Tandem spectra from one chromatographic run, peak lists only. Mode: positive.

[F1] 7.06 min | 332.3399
Peak	mz	norm. int.
1	91.061	8151
2	92.063	609
3	119.090	469
4	240.274	10000
5	241.274	1652
6	242.279	372

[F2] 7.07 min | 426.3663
Peak	mz	norm. int.
1	81.077	539
2	85.035	7500
3	86.039	555
4	95.093	545
5	107.089	596
6	109.108	1400
7	121.106	629
8	135.122	784
9	144.107	545
10	145.108	804
11	147.123	751
12	151.080	889
13	159.121	518
14	165.096	1764
15	177.096	491
16	265.256	586
17	367.287	737
18	426.361	10000

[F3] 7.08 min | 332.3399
Peak	mz	norm. int.
1	91.061	7510
2	92.063	789
3	119.091	440
4	240.273	10000
5	241.277	1650
6	332.335	8232

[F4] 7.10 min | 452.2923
Peak	mz	norm. int.
1	81.077	1632
2	95.091	1155
3	107.090	2046
4	109.108	1406
5	120.017	2542
6	121.002	1488
7	121.108	1313
8	123.123	955
9	133.108	776
10	134.034	887
11	135.121	1974
12	138.027	4539
13	149.139	2114
14	162.027	10000
15	163.031	989
16	165.098	1812
17	180.037	891
18	203.182	660

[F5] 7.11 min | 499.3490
Peak	mz	norm. int.
1	433.267	249
2	451.277	456
3	496.313	515
4	496.814	165
5	497.327	4995
6	499.342	10000

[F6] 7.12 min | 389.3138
Peak	mz	norm. int.
1	95.092	2327
2	107.091	3267
3	109.107	2327
4	121.108	3188
5	133.106	2854
6	135.123	5303
7	147.122	4048
8	149.101	2201
9	149.139	4683
10	159.123	3057
11	161.139	4443
12	163.153	3074
13	175.152	2864
14	201.167	2321
15	215.184	4043
16	261.193	2231
17	371.298	10000
18	372.303	2744

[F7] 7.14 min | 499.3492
Peak	mz	norm. int.
1	117.097	396
2	433.262	589
3	451.276	847
4	460.296	406
5	467.290	345
6	496.315	1196
7	496.816	688
8	497.327	10000
9	499.342	9253

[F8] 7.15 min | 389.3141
Peak	mz	norm. int.
1	95.092	967
2	105.075	690
3	119.089	742
4	121.107	648
5	123.122	784
6	133.107	953
7	135.121	1160
8	147.120	920
9	151.115	760
10	161.137	1202
11	163.154	779
12	165.096	10000
13	166.102	1263
14	175.153	657
15	223.068	2834
16	225.047	3948
17	299.064	2108
18	371.293	1193

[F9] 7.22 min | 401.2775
Peak	mz	norm. int.
1	95.092	590
2	109.107	338
3	121.109	334
4	135.122	521
5	137.065	436
6	147.124	526
7	151.080	10000
8	152.085	1220
9	177.096	774
10	191.112	3115
11	192.115	486
12	205.126	1216

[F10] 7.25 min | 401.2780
Peak	mz	norm. int.
1	135.122	499
2	147.122	328
3	151.081	10000
4	152.085	1064
5	161.137	387
6	177.097	1032
7	189.096	338
8	191.111	3345
9	192.116	512
10	205.126	1079

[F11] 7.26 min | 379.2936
Peak	mz	norm. int.
1	123.050	10000
2	124.053	1624
3	137.065	644
4	151.082	590
5	333.296	714
6	361.278	1888

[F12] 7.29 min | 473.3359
Peak	mz	norm. int.
1	95.092	967
2	107.091	1044
3	109.108	1177
4	121.107	771
5	131.090	742
6	133.107	1678
7	145.106	1155
8	147.121	742
9	149.101	963
10	161.138	1365
11	165.096	10000
12	166.099	853
13	175.155	948
14	203.112	1779
15	205.128	2158
16	231.141	1339
17	243.143	1694
18	271.173	771

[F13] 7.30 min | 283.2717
Peak	mz	norm. int.
1	69.077	2949
2	79.061	3032
3	81.077	4451
4	83.092	6514
5	93.076	5762
6	95.092	7153
7	97.071	4119
8	97.107	4431
9	107.091	6982
10	109.108	3210
11	111.086	2939
12	121.107	7739
13	125.102	2705
14	135.123	10000
15	139.117	2502
16	149.138	5718
17	153.132	2771
18	163.154	4014

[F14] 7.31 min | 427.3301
Peak	mz	norm. int.
1	109.108	328
2	123.087	330
3	123.123	349
4	135.122	551
5	151.081	10000
6	152.084	1040
7	165.097	593
8	177.096	442
9	191.112	2170
10	205.127	959
11	339.225	410
12	357.233	309

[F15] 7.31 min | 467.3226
Peak	mz	norm. int.
1	126.071	72
2	151.081	182
3	152.085	77
4	165.097	75
5	193.123	115
6	194.132	185
7	317.250	2402
8	318.251	490
9	465.300	307
10	467.316	10000

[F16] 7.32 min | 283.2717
Peak	mz	norm. int.
1	69.077	4915
2	79.061	3254
3	81.076	5400
4	83.092	9355
5	93.076	8408
6	95.092	8779
7	97.071	6729
8	97.108	6226
9	107.092	9067
10	109.106	5146
11	111.087	4248
12	121.107	8936
13	125.102	3765
14	135.123	10000
15	139.118	4097
16	149.138	8389
17	153.133	2969
18	163.153	4668

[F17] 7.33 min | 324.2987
Peak	mz	norm. int.
1	62.068	1527
2	79.061	2263
3	81.077	6914
4	83.091	1559
5	91.061	1575
6	93.076	2878
7	95.092	10000
8	105.075	2028
9	107.091	2190
10	109.107	4275
11	119.091	1650
12	123.123	1938
13	133.107	2454
14	135.123	2539
15	149.139	1763
16	293.214	1575
17	306.284	7524
18	307.269	2822

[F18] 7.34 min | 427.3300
Peak	mz	norm. int.
1	109.108	416
2	133.106	325
3	135.122	488
4	151.081	10000
5	152.083	1013
6	165.096	1454
7	166.098	344
8	177.097	520
9	191.111	2644
10	192.116	384
11	203.111	413
12	205.128	1042
13	339.222	818
14	357.234	723

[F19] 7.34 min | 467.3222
Peak	mz	norm. int.
1	109.105	230
2	151.078	330
3	165.096	442
4	194.133	163
5	213.092	155
6	317.248	3425
7	318.251	552
8	413.346	257
9	464.322	165
10	465.234	163
11	465.301	1414
12	467.316	10000

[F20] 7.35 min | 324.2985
Peak	mz	norm. int.
1	67.062	2295
2	79.060	2039
3	81.077	7090
4	91.061	1747
5	93.076	2712
6	95.092	10000
7	105.076	1434
8	107.091	1654
9	109.107	4197
10	119.092	1667
11	121.107	1935
12	123.122	1552
13	133.107	2183
14	147.123	1896
15	161.137	1276
16	186.228	3411
17	306.284	6777
18	307.268	2173

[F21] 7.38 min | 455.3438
Peak	mz	norm. int.
1	105.076	1051
2	115.042	10000
3	119.093	1257
4	121.108	1250
5	123.123	975
6	133.108	748
7	135.122	1559
8	149.138	948
9	151.079	1915
10	161.136	1195
11	165.096	2679
12	187.152	858
13	199.139	975
14	205.131	886
15	217.123	838
16	363.292	1463
17	453.261	2397
18	453.307	927

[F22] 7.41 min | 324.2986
Peak	mz	norm. int.
1	62.068	663
2	79.060	432
3	81.076	1665
4	83.092	427
5	93.076	754
6	95.092	1750
7	107.090	622
8	109.105	625
9	121.107	396
10	123.121	493
11	147.121	391
12	149.136	380
13	161.138	391
14	184.210	834
15	186.227	10000
16	187.230	556
17	306.286	1646
18	307.277	641

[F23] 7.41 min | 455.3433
Peak	mz	norm. int.
1	95.091	3028
2	107.090	3314
3	109.108	2167
4	115.042	10000
5	119.091	4049
6	121.106	2167
7	159.123	2579
8	161.138	2240
9	165.096	9585
10	166.097	1863
11	175.154	2204
12	191.118	2204
13	201.169	1936
14	205.129	2831
15	231.143	2633
16	363.294	2544
17	439.358	3155
18	453.261	3047

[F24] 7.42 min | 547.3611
Peak	mz	norm. int.
1	87.050	2932
2	99.085	2336
3	103.046	5716
4	104.113	5024
5	108.092	2014
6	117.096	6089
7	133.108	2142
8	157.130	3447
9	175.138	5589
10	184.078	10000
11	236.077	2690
12	375.205	2094
13	433.247	4623
14	491.286	2640
15	518.347	2851
16	518.850	2964
17	523.328	2223
18	545.368	2384

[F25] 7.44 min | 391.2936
Peak	mz	norm. int.
1	93.079	367
2	109.108	530
3	123.048	456
4	137.065	1115
5	137.102	1052
6	149.027	319
7	149.101	382
8	165.097	10000
9	166.099	1646
10	177.096	1130
11	205.124	337
12	389.254	322

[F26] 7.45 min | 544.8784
Peak	mz	norm. int.
1	87.053	1836
2	95.092	1749
3	103.046	3110
4	117.098	2937
5	145.108	1663
6	157.128	2074
7	175.135	1879
8	375.201	2268
9	433.251	2549
10	491.285	3284
11	542.302	3716
12	543.267	2375
13	543.319	3025
14	543.369	10000

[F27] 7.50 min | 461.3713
Peak	mz	norm. int.
1	81.076	334
2	95.092	501
3	107.091	400
4	109.107	475
5	135.121	424
6	149.100	701
7	151.080	586
8	163.117	398
9	163.154	336
10	165.097	10000
11	166.098	1483
12	175.118	516
13	177.096	508
14	191.111	878
15	205.126	1257
16	426.352	363
17	443.357	396
18	444.362	376

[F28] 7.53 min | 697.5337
Peak	mz	norm. int.
1	115.083	56
2	117.096	223
3	175.137	132
4	177.116	56
5	233.181	52
6	280.237	52
7	451.260	65
8	612.413	56
9	612.913	66
10	683.436	50
11	694.433	135
12	694.490	61
13	694.923	99
14	695.429	136
15	695.491	125
16	697.524	10000

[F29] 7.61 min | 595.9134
Peak	mz	norm. int.
1	99.084	3411
2	103.045	6602
3	117.097	10000
4	147.070	3372
5	157.109	3178
6	157.128	2610
7	175.059	2623
8	175.138	6551
9	205.112	3411
10	233.180	3050
11	255.162	2894
12	361.185	3567
13	389.250	2559
14	419.230	3631
15	462.266	2559
16	477.270	4652
17	535.309	2559
18	593.347	3308

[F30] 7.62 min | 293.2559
Peak	mz	norm. int.
1	67.062	1327
2	79.060	1027
3	81.077	7700
4	91.059	706
5	93.077	1866
6	95.091	10000
7	107.091	1055
8	109.107	3198
9	117.076	674
10	121.107	1685
11	123.122	942
12	131.092	1538
13	135.123	2123
14	145.106	1132
15	149.136	1608
16	159.121	645
17	163.117	901
18	173.137	864

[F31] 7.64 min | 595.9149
Peak	mz	norm. int.
1	103.046	4250
2	117.096	6064
3	147.070	2591
4	157.107	2101
5	157.128	2781
6	186.132	2133
7	205.114	2164
8	233.182	3777
9	307.227	2101
10	311.224	10000
11	313.205	2670
12	389.253	2038
13	419.234	2938
14	462.280	2196
15	535.313	3176
16	569.878	2448
17	593.354	3696
18	594.348	3159

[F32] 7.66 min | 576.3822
Peak	mz	norm. int.
1	103.044	4679
2	117.097	5582
3	121.107	2713
4	153.134	2035
5	157.108	2538
6	175.142	4679
7	217.200	2695
8	218.202	2122
9	226.088	2035
10	276.068	10000
11	375.201	4104
12	433.244	2366
13	491.281	2713
14	547.365	3269
15	547.862	2069
16	549.328	4557
17	573.375	2660
18	573.403	2817

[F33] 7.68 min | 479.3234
Peak	mz	norm. int.
1	123.123	614
2	135.123	782
3	137.140	715
4	149.138	662
5	165.097	7204
6	166.096	585
7	175.154	552
8	177.024	580
9	177.095	676
10	187.042	3256
11	191.114	552
12	203.113	700
13	205.127	834
14	315.235	1070
15	327.202	2124
16	395.260	10000
17	396.265	3477
18	461.303	988

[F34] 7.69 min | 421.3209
Peak	mz	norm. int.
1	95.091	460
2	107.092	670
3	109.108	572
4	119.092	911
5	133.107	574
6	135.122	588
7	137.065	639
8	145.106	529
9	147.122	1174
10	149.101	448
11	159.121	605
12	161.139	807
13	165.096	10000
14	166.100	891
15	177.097	1062
16	179.112	510
17	203.112	457
18	205.128	2208

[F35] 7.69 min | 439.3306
Peak	mz	norm. int.
1	93.077	1129
2	105.076	1107
3	107.092	1278
4	109.107	1609
5	121.106	1980
6	123.051	1418
7	123.123	1033
8	133.107	1721
9	135.123	2045
10	147.123	2476
11	161.138	1251
12	165.096	10000
13	177.096	1732
14	179.113	1107
15	203.113	967
16	203.185	1449
17	205.128	3232
18	231.143	1178

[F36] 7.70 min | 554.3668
Peak	mz	norm. int.
1	89.066	3515
2	117.097	10000
3	118.094	3593
4	149.137	3436
5	165.094	3749
6	175.140	6170
7	389.218	7031
8	389.259	3123
9	447.259	4216
10	505.312	4724
11	525.349	6288
12	525.856	4297
13	552.365	3320

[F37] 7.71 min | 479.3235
Peak	mz	norm. int.
1	95.090	796
2	119.093	606
3	123.120	733
4	161.138	645
5	165.096	4925
6	166.099	1075
7	175.115	703
8	177.097	743
9	187.041	1197
10	191.112	640
11	205.129	659
12	287.207	972
13	326.191	718
14	327.196	10000
15	328.200	1646
16	395.259	9297
17	396.264	2716
18	461.306	2311

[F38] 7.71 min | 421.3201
Peak	mz	norm. int.
1	95.093	687
2	107.091	906
3	109.105	878
4	133.107	782
5	135.126	737
6	137.101	726
7	145.108	1118
8	147.122	1520
9	151.083	659
10	159.122	1107
11	161.137	684
12	165.096	10000
13	175.155	666
14	177.097	701
15	201.169	1135
16	203.112	712
17	203.183	744
18	205.127	1520

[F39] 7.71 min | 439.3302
Peak	mz	norm. int.
1	93.077	1104
2	95.092	1058
3	107.091	1642
4	109.107	1237
5	119.091	1021
6	121.107	2031
7	123.050	1466
8	123.123	1154
9	133.106	1713
10	135.123	1744
11	147.123	2974
12	159.123	1094
13	161.138	2235
14	165.096	10000
15	166.101	1091
16	177.096	1357
17	203.184	2235
18	205.127	2876

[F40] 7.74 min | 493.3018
Peak	mz	norm. int.
1	165.090	191
2	175.113	169
3	263.167	158
4	491.290	228
5	491.339	500
6	493.294	10000

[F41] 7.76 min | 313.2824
Peak	mz	norm. int.
1	81.076	6025
2	83.092	2908
3	93.076	3647
4	95.092	10000
5	97.107	3286
6	105.076	2013
7	107.092	4255
8	109.107	6362
9	119.092	2991
10	121.107	4731
11	123.122	2229
12	133.107	3826
13	135.123	3098
14	147.122	3311
15	149.138	3291
16	161.138	2286
17	163.154	2294
18	175.154	1952

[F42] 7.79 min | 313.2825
Peak	mz	norm. int.
1	69.077	2678
2	81.076	7808
3	83.092	5137
4	91.061	2408
5	93.076	4102
6	95.092	10000
7	97.107	4446
8	107.092	4993
9	109.107	6475
10	119.091	2817
11	121.106	5493
12	123.122	2388
13	133.106	5396
14	135.123	4377
15	147.121	4260
16	149.138	3186
17	161.138	2617
18	163.153	2467

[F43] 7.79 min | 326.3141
Peak	mz	norm. int.
1	62.068	945
2	67.062	879
3	69.077	1433
4	81.077	2053
5	83.092	2333
6	93.077	1143
7	95.092	2169
8	97.108	1600
9	107.092	1840
10	109.106	2145
11	121.107	3660
12	123.120	1001
13	135.123	2900
14	149.139	1148
15	308.299	10000
16	309.284	4482
17	310.284	1290
18	326.310	1814

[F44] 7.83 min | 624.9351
Peak	mz	norm. int.
1	87.050	334
2	99.086	311
3	103.044	493
4	117.097	997
5	175.138	960
6	233.179	406
7	419.230	306
8	477.274	306
9	477.992	323
10	535.307	374
11	540.008	848
12	593.350	375
13	621.474	333
14	622.031	10000
15	622.470	382
16	623.027	1857

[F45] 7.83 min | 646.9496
Peak	mz	norm. int.
1	103.046	2411
2	115.080	1577
3	117.097	4456
4	165.095	3550
5	175.137	3804
6	233.178	2238
7	313.199	2014
8	331.226	3337
9	463.260	2054
10	471.384	10000
11	472.388	1760
12	521.295	1780
13	579.339	2054
14	620.420	1353
15	620.920	1556
16	637.384	2949
17	643.423	3682
18	644.454	1760

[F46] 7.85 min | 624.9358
Peak	mz	norm. int.
1	117.098	573
2	175.138	403
3	415.975	310
4	540.005	1220
5	558.018	372
6	622.030	10000
7	623.035	1638

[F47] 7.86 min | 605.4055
Peak	mz	norm. int.
1	87.051	747
2	97.108	545
3	103.044	842
4	117.097	1658
5	165.097	10000
6	166.101	832
7	175.137	1115
8	233.180	648
9	317.157	528
10	375.204	573
11	389.257	542
12	431.386	846
13	433.245	1238
14	447.297	671
15	491.291	505
16	549.328	771
17	576.892	535
18	603.422	1378

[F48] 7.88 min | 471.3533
Peak	mz	norm. int.
1	151.082	510
2	165.097	473
3	321.279	2849
4	322.285	914
5	468.343	441
6	469.307	641
7	471.347	10000

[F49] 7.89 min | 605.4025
Peak	mz	norm. int.
1	87.050	1895
2	103.044	3691
3	117.096	2551
4	131.078	2119
5	147.122	2166
6	159.120	1637
7	161.087	2792
8	165.097	10000
9	175.137	2183
10	233.179	1637
11	375.204	1862
12	389.252	2520
13	433.244	3049
14	491.280	1830
15	549.322	1750
16	577.400	1621
17	602.408	1573
18	603.406	3193

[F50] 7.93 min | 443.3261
Peak	mz	norm. int.
1	95.092	509
2	107.091	344
3	109.106	517
4	121.108	437
5	123.084	417
6	135.122	399
7	145.106	419
8	147.122	547
9	151.081	10000
10	152.085	1360
11	159.122	304
12	165.096	1162
13	177.097	883
14	191.112	3540
15	192.115	575
16	205.127	1539
17	206.130	304
18	237.195	335

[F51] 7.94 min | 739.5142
Peak	mz	norm. int.
1	86.103	5063
2	116.076	3782
3	117.096	1154
4	120.086	4106
5	121.089	752
6	233.170	2275
7	234.175	740
8	261.165	1810
9	263.144	10000
10	264.147	1718
11	346.280	2115
12	364.287	1549
13	459.361	8555
14	460.364	3552
15	477.372	1252
16	624.439	978
17	737.487	4524
18	737.988	3635

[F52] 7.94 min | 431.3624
Peak	mz	norm. int.
1	83.092	325
2	95.092	598
3	107.091	423
4	119.091	304
5	123.086	329
6	137.100	510
7	149.139	329
8	151.048	475
9	151.081	10000
10	152.083	1199
11	165.096	6626
12	166.097	528
13	205.128	346
14	413.379	419
15	429.278	315

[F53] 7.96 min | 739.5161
Peak	mz	norm. int.
1	86.103	1943
2	108.091	449
3	116.076	1650
4	117.098	1467
5	120.087	2700
6	175.139	1188
7	233.175	1053
8	261.162	541
9	263.143	2810
10	264.145	777
11	346.280	430
12	364.287	855
13	421.203	433
14	459.362	2703
15	460.369	1372
16	477.377	482
17	737.488	10000
18	737.989	9072

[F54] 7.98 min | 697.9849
Peak	mz	norm. int.
1	87.051	2219
2	99.087	2164
3	103.045	3594
4	108.090	2439
5	115.081	3066
6	117.096	10000
7	157.127	3770
8	175.138	9658
9	233.179	4583
10	333.156	2812
11	371.247	2340
12	389.258	2296
13	391.205	2098
14	449.231	2230
15	507.280	2549
16	623.364	2988
17	681.401	3440
18	694.476	3923

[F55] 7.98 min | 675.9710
Peak	mz	norm. int.
1	87.050	2925
2	99.087	1863
3	103.045	4019
4	108.092	1599
5	115.081	1599
6	117.097	10000
7	157.109	1660
8	157.128	1893
9	175.138	9102
10	186.127	2196
11	233.180	3906
12	313.198	1863
13	447.291	1599
14	463.259	1750
15	580.342	1842
16	637.385	2469
17	672.449	1599
18	673.438	1528

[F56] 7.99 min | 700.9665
Peak	mz	norm. int.
1	99.086	2827
2	103.045	2371
3	115.081	3749
4	117.096	10000
5	157.113	3816
6	175.138	7894
7	186.131	2956
8	233.178	4244
9	313.201	3477
10	331.213	2357
11	389.257	3373
12	391.194	4466
13	447.293	2604
14	449.237	3138
15	507.287	2995
16	565.318	4325
17	623.364	3269
18	681.414	2878

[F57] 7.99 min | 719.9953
Peak	mz	norm. int.
1	99.088	1495
2	117.097	8174
3	133.092	2507
4	147.071	1357
5	157.128	2036
6	175.137	4570
7	186.129	1855
8	233.179	3586
9	284.155	1482
10	291.218	2563
11	306.283	1981
12	308.300	4653
13	309.304	1772
14	447.296	2174
15	715.981	2313
16	716.478	10000
17	716.979	7534
18	717.487	2756

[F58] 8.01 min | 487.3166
Peak	mz	norm. int.
1	107.092	570
2	109.106	476
3	121.108	448
4	123.121	792
5	145.105	425
6	149.139	575
7	151.081	644
8	169.091	448
9	181.092	871
10	191.074	463
11	197.086	10000
12	198.089	1403
13	203.109	468
14	205.090	501
15	221.122	540
16	231.105	573
17	235.101	575
18	237.117	1379

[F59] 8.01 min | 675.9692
Peak	mz	norm. int.
1	87.051	2761
2	103.045	3120
3	115.080	2402
4	117.097	10000
5	133.092	2368
6	157.113	2896
7	163.101	2627
8	175.136	6924
9	233.178	4949
10	347.173	3098
11	405.212	2839
12	447.293	2222
13	463.255	2031
14	521.296	2323
15	579.340	3052
16	637.381	2593
17	672.444	2771
18	672.957	2245

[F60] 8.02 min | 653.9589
Peak	mz	norm. int.
1	87.050	2502
2	99.086	1963
3	103.045	4304
4	108.091	3345
5	117.098	10000
6	147.070	1963
7	157.129	3933
8	175.138	6353
9	233.182	3733
10	313.205	2021
11	361.188	1702
12	389.250	1719
13	419.232	2502
14	477.272	2830
15	535.316	1525
16	593.352	2939
17	651.400	3184
18	652.400	1794

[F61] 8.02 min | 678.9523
Peak	mz	norm. int.
1	87.051	4199
2	99.087	2974
3	103.045	3560
4	115.080	2533
5	117.096	10000
6	131.077	3000
7	133.093	2133
8	157.128	2706
9	175.137	7759
10	313.205	3147
11	389.252	3905
12	447.292	4412
13	463.259	3828
14	521.292	3547
15	579.334	3200
16	637.375	5279
17	649.434	2201
18	649.930	2533

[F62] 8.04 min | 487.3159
Peak	mz	norm. int.
1	95.093	507
2	109.107	850
3	123.123	1267
4	147.123	507
5	149.137	533
6	151.080	751
7	181.094	618
8	197.086	10000
9	198.090	1499
10	203.111	644
11	211.099	567
12	231.108	996
13	233.122	580
14	235.103	1052
15	237.120	545
16	484.353	798
17	485.363	807
18	487.315	533

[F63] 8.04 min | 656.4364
Peak	mz	norm. int.
1	103.045	2597
2	117.097	10000
3	157.107	3535
4	157.127	2957
5	175.140	7416
6	186.129	4197
7	233.179	3621
8	313.203	2524
9	331.213	2554
10	389.251	4212
11	419.232	4255
12	447.298	3823
13	477.269	3074
14	535.312	5424
15	593.355	5281
16	627.430	2524
17	627.915	2307
18	651.392	5944

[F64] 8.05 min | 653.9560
Peak	mz	norm. int.
1	99.086	1609
2	103.045	3552
3	115.081	2297
4	117.097	10000
5	147.072	1700
6	157.111	3442
7	175.138	6567
8	205.112	1700
9	233.181	1842
10	361.189	1639
11	389.251	2803
12	477.265	1680
13	535.309	2146
14	593.358	3057
15	627.428	1660
16	650.434	3562
17	650.945	1650
18	651.399	2368

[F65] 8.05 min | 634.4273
Peak	mz	norm. int.
1	87.051	5245
2	99.088	5356
3	103.045	10000
4	108.092	3768
5	117.098	5946
6	157.129	4649
7	175.139	7158
8	186.131	4076
9	233.177	3546
10	255.160	3746
11	313.202	3127
12	375.199	7027
13	389.254	5396
14	390.260	3173
15	433.245	6522
16	491.285	3503
17	549.325	5598
18	631.454	3857

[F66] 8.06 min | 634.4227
Peak	mz	norm. int.
1	87.050	3314
2	99.087	3840
3	103.045	4022
4	108.094	3568
5	117.097	10000
6	157.110	5925
7	157.126	4656
8	175.138	9116
9	233.181	2844
10	331.214	2881
11	375.205	4382
12	389.252	5074
13	433.244	6215
14	491.283	2682
15	549.336	3044
16	607.367	3713
17	631.417	2698
18	632.461	2537

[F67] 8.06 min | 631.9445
Peak	mz	norm. int.
1	87.050	2908
2	99.087	3608
3	103.045	5044
4	108.092	2346
5	117.096	7075
6	157.108	2593
7	157.130	4343
8	175.138	10000
9	233.180	3765
10	255.163	2241
11	331.219	3135
12	375.202	2749
13	389.254	3328
14	433.238	4607
15	491.285	5464
16	549.317	3223
17	607.367	2469
18	629.427	2593

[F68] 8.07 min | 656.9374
Peak	mz	norm. int.
1	103.046	2441
2	108.091	2089
3	115.085	2480
4	117.097	10000
5	157.111	2577
6	157.126	3612
7	175.138	8591
8	233.178	3084
9	313.206	2518
10	361.190	2226
11	389.255	6368
12	419.233	2656
13	477.272	2480
14	535.310	3028
15	593.352	1894
16	594.357	2070
17	641.395	2362
18	655.415	3379

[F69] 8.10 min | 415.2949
Peak	mz	norm. int.
1	119.092	405
2	135.123	516
3	147.125	309
4	149.103	512
5	151.081	10000
6	152.084	810
7	177.096	1158
8	177.132	608
9	191.112	3562
10	205.127	2312
11	206.132	512
12	219.141	386
13	413.327	2124

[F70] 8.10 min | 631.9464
Peak	mz	norm. int.
1	87.049	4626
2	99.087	6865
3	103.045	4478
4	115.082	3831
5	117.095	6021
6	131.079	4280
7	175.137	7412
8	233.181	4875
9	317.166	3879
10	353.240	4478
11	371.189	3879
12	447.280	4976
13	491.289	3782
14	549.323	4775
15	607.373	3931
16	628.428	9106
17	629.423	10000
18	630.385	7959

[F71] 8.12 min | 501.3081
Peak	mz	norm. int.
1	121.111	637
2	499.285	1257
3	499.341	10000
4	499.373	6074

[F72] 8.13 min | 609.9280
Peak	mz	norm. int.
1	87.049	3198
2	117.061	5806
3	117.097	10000
4	132.106	3540
5	135.124	5063
6	157.106	3013
7	175.137	8975
8	279.237	3726
9	313.201	3508
10	389.228	3757
11	447.258	4131
12	484.355	3447
13	505.331	3013
14	563.354	4316
15	583.400	3850
16	583.895	4814
17	608.353	2888
18	608.413	3167

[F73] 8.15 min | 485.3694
Peak	mz	norm. int.
1	321.281	4773
2	322.282	752
3	323.287	149
4	482.369	216
5	483.350	1082
6	483.378	1116
7	485.363	10000

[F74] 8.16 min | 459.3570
Peak	mz	norm. int.
1	81.077	414
2	109.107	579
3	149.102	988
4	163.116	897
5	165.097	10000
6	166.099	1256
7	177.097	1241
8	189.096	520
9	190.103	381
10	191.111	1243
11	203.112	858
12	205.126	1316
13	219.144	421
14	413.349	555
15	441.340	550
16	443.355	385
17	444.364	382
18	457.348	487

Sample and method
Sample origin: Mus musculus
Acquired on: impact
Preparation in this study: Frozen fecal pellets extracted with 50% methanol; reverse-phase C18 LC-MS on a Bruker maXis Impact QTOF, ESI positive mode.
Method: LC-MS C18 positive ESI, maXis Impact
Latitude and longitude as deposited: 32.84 N, 117.26 W
Infection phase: pre
Treatment: Trypanosoma cruzi infection (CL+Luc)
Extract: 50% methanol
Health: Chagas disease (infected)
Material: feces
Time: day 0 post-infection
Tags: Chagas, fecal, Trypanosoma cruzi
Accession: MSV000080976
